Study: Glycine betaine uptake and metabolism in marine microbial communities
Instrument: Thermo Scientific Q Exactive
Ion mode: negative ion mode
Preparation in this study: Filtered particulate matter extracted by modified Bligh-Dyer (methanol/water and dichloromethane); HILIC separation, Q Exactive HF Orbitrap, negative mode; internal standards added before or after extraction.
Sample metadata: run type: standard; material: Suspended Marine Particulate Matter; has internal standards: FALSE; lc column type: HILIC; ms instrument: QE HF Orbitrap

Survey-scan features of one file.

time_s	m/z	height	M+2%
325	134.046	5.1e5	-
325	164.035	2.1e5	-
326	166.957	1.3e5	-
327	180.957	1.8e5	-
327	72.008	1.4e5	-
328	210.059	1.4e5	-
328	73.028	4.2e5	-
328	109.941	9.1e4	-
329	71.013	6.2e5	-
329	60.980	4.4e5	-
329	213.073	1.6e5	-
330	94.029	1.0e5	-
331	129.091	2.0e5	-
331	281.249	1.4e5	-
332	121.051	2.7e5	-
332	63.999	1.7e5	-
332	76.969	1.5e5	-
332	122.035	1.3e5	-
333	154.087	1.3e5	-
334	143.915	1.3e5	-
335	105.045	3.1e5	-
335	171.067	2.2e5	-
335	61.998	1.8e5	-
336	166.957	1.4e5	-
336	146.965	1.1e5	-
337	60.974	2.2e5	-
338	138.066	1.5e5	-
339	61.005	2.3e5	-
339	246.930	1.7e5	-
339	122.967	1.6e5	-
341	145.051	5.6e5	-
341	91.029	5.0e5	-
341	82.029	3.5e5	-
341	111.055	3.0e5	-
341	134.035	3.0e5	-
341	150.066	2.9e5	-
341	123.055	2.8e5	-
341	81.045	2.3e5	-
341	130.040	2.2e5	-
341	163.062	2.1e5	-
